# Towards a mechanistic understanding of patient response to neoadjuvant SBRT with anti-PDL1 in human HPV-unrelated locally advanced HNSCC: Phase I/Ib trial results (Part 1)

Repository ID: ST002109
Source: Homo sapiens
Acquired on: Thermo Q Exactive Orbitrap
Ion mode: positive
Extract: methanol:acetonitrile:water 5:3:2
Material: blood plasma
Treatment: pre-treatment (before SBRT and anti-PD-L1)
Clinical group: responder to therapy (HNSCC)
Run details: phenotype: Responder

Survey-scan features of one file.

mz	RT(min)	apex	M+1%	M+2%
510.185	1.31	2.6e4	-	-
141.102	1.31	2.5e4	-	-
342.015	1.31	2.5e4	-	-
211.133	1.31	2.1e4	-	-
88.024	1.32	1.6e5	-	-
89.072	1.32	2.8e4	-	-
335.977	1.32	2.6e4	-	-
163.112	1.32	2.3e4	-	-
88.084	1.33	1.2e5	-	-
106.095	1.33	6.1e4	-	-
142.123	1.33	2.2e4	-	-
135.003	1.34	6.2e4	-	-
133.563	1.34	4.0e4	-	-
110.009	1.34	3.9e4	-	-
128.107	1.34	1.2e5	-	-
97.029	1.34	4.1e4	-	-
107.086	1.34	2.6e4	-	-
118.032	1.34	2.5e4	-	-
128.082	1.34	2.5e4	-	-
88.113	1.34	2.3e4	-	-
200.092	1.34	2.3e4	-	-
241.179	1.35	2.8e4	-	-
130.077	1.35	2.3e4	-	-
141.959	1.36	2.1e5	-	-
75.056	1.36	2.1e5	-	-
101.080	1.36	1.2e5	-	-
70.013	1.36	8.9e4	-	-
98.072	1.36	6.4e4	-	-
156.042	1.36	6.2e4	-	-
150.014	1.36	6.0e4	-	-
173.030	1.36	5.7e4	-	-
221.060	1.36	5.0e4	-	-
186.981	1.36	3.9e4	-	-
119.082	1.36	3.0e4	-	-
113.096	1.36	2.7e4	-	-
168.102	1.36	2.7e4	-	-
667.176	1.36	2.7e4	-	-
113.108	1.36	2.7e4	-	-
76.077	1.36	2.6e4	-	-
121.040	1.36	2.2e4	-	-
125.003	1.36	2.1e4	-	-
152.995	1.36	2.1e4	-	-
127.076	1.36	7.0e4	-	-
140.071	1.36	6.9e4	-	-
116.002	1.36	3.9e4	-	-
232.154	1.36	2.1e4	-	-
102.014	1.37	5.5e4	-	-
657.226	1.37	3.5e4	-	-
205.016	1.37	3.1e4	-	-
227.983	1.37	2.6e4	-	-
150.077	1.37	2.2e4	-	-
99.014	1.39	2.5e4	-	-
266.138	1.39	2.1e4	-	-
109.029	1.39	2.0e4	-	-
143.997	1.40	2.9e5	-	-
533.938	1.40	1.1e5	-	-
122.055	1.40	6.0e4	-	-
185.983	1.40	3.6e4	-	-
80.025	1.40	3.3e4	-	-
182.058	1.40	3.3e4	-	-
331.284	1.40	3.1e4	-	-
168.016	1.40	3.0e4	-	-
167.977	1.40	2.7e4	-	-
100.510	1.40	2.6e4	-	-
346.009	1.41	1.2e5	-	-
223.988	1.41	8.3e4	-	-
230.070	1.41	6.8e4	-	-
102.971	1.41	4.4e4	-	-
207.054	1.41	3.8e4	-	-
120.981	1.41	3.6e4	-	-
214.093	1.41	2.9e4	-	-
169.046	1.41	2.6e4	-	-
152.036	1.41	2.6e4	-	-
146.060	1.41	2.5e4	-	-
215.164	1.42	2.4e4	-	-
301.141	1.44	2.4e4	-	-
146.118	1.44	1.2e5	-	-
186.131	1.44	5.2e4	-	-
245.034	1.44	3.6e4	-	-
99.014	1.44	2.7e4	-	-
153.055	1.44	2.7e4	-	-
235.169	1.44	2.6e4	-	-
103.087	1.44	2.3e4	-	-
127.058	1.44	2.3e4	-	-
186.112	1.44	2.2e4	-	-
113.108	1.44	2.2e4	-	-
138.066	1.45	3.0e4	-	-
113.096	1.45	2.5e4	-	-
167.143	1.45	2.2e4	-	-
447.099	1.45	2.2e4	-	-
279.159	1.46	3.1e5	-	-
360.150	1.46	6.1e4	-	-
167.047	1.46	4.1e4	-	-
155.975	1.46	2.7e4	-	-
200.092	1.46	2.7e4	-	-
164.067	1.46	2.5e4	-	-
83.038	1.46	2.4e4	-	-
125.043	1.46	2.2e4	-	-
324.217	1.46	8.5e4	-	-
157.083	1.46	6.2e4	-	-
83.537	1.46	3.9e4	-	-
220.118	1.46	3.8e4	-	-
193.122	1.46	2.6e4	-	-
197.117	1.46	2.5e4	-	-
101.035	1.47	2.4e4	-	-
269.107	1.47	1.8e4	-	-
126.066	1.48	4.0e4	-	-
162.007	1.48	3.6e4	-	-
109.065	1.48	3.2e4	-	-
190.993	1.48	2.7e4	-	-
177.087	1.48	2.6e4	-	-
125.038	1.48	2.6e4	-	-
143.081	1.48	2.3e4	-	-
655.802	1.49	3.3e4	-	-
196.097	1.49	2.4e4	-	-
150.055	1.49	2.0e4	-	-
100.033	1.50	3.5e4	-	-
130.159	1.50	3.0e4	-	-
179.107	1.50	2.6e4	-	-
172.169	1.50	2.4e4	-	-
150.091	1.50	2.3e4	-	-
510.862	1.50	7.0e4	-	-
539.145	1.50	3.5e4	-	-
118.032	1.50	3.0e4	-	-
153.055	1.50	3.0e4	-	-
211.133	1.50	2.6e4	-	-
146.060	1.52	3.2e4	-	-
189.074	1.52	2.8e4	-	-
137.071	1.52	2.3e4	-	-
135.080	1.54	7.8e4	-	-
97.040	1.55	3.7e4	-	-
632.191	1.55	2.5e4	-	-
225.148	1.55	2.0e4	-	-
211.169	1.56	3.4e4	-	-
109.029	1.56	2.7e4	-	-
229.180	1.56	2.1e4	-	-
109.065	1.57	2.9e4	-	-
595.135	1.57	2.9e4	-	-
185.081	1.57	2.7e4	-	-
269.247	1.57	3.0e4	-	-
168.055	1.57	2.7e4	-	-
255.195	1.57	2.5e4	-	-
107.086	1.58	3.4e4	-	-
85.040	1.58	3.2e4	-	-
182.058	1.58	2.9e4	-	-
668.175	1.58	2.5e4	-	-
241.216	1.58	6.4e4	-	-
213.185	1.58	5.5e4	-	-
594.156	1.58	2.9e4	-	-
266.138	1.58	2.9e4	-	-
269.107	1.58	2.8e4	-	-
193.122	1.58	2.7e4	-	-
128.082	1.58	2.6e4	-	-
163.075	1.58	2.2e4	-	-
283.263	1.59	1.1e5	-	-
155.974	1.59	1.9e4	-	-
149.045	1.60	1.3e5	-	-
109.102	1.60	1.1e5	-	-
71.050	1.60	3.2e4	-	-
237.221	1.60	2.9e4	-	-
113.096	1.60	2.5e4	-	-
75.045	1.60	2.3e4	-	-
309.130	1.60	2.0e4	-	-
167.055	1.60	2.4e5	-	-
380.009	1.60	4.0e4	-	-
209.154	1.60	3.4e4	-	-
447.099	1.60	3.1e4	-	-
217.105	1.60	2.9e4	-	-
200.201	1.60	2.7e4	-	-
100.510	1.60	2.7e4	-	-
148.977	1.61	7.8e4	-	-
111.985	1.61	3.3e4	-	-
225.185	1.61	3.2e4	-	-
362.983	1.61	3.0e4	-	-
120.066	1.61	2.9e4	-	-
169.047	1.61	2.9e4	-	-
169.035	1.61	2.5e4	-	-
188.092	1.61	2.2e4	-	-
359.028	1.61	3.5e4	-	-
291.951	1.61	3.0e4	-	-
199.096	1.61	2.9e4	-	-
137.071	1.61	2.7e4	-	-
162.112	1.61	2.3e4	-	-
704.211	1.62	5.4e4	-	-
116.002	1.62	2.4e4	-	-
139.982	1.63	1.7e5	-	-
698.728	1.63	1.4e5	-	-
171.993	1.63	1.4e5	-	-
137.987	1.63	1.4e5	-	-
128.951	1.63	1.0e5	-	-
332.119	1.63	9.5e4	-	-
658.740	1.63	8.3e4	-	-
114.972	1.63	6.2e4	-	-
155.070	1.63	5.4e4	-	-
130.966	1.63	5.2e4	-	-
122.060	1.63	5.1e4	-	-
482.153	1.63	5.0e4	-	-
190.993	1.63	4.7e4	-	-
185.117	1.63	4.7e4	-	-
739.755	1.63	4.2e4	-	-
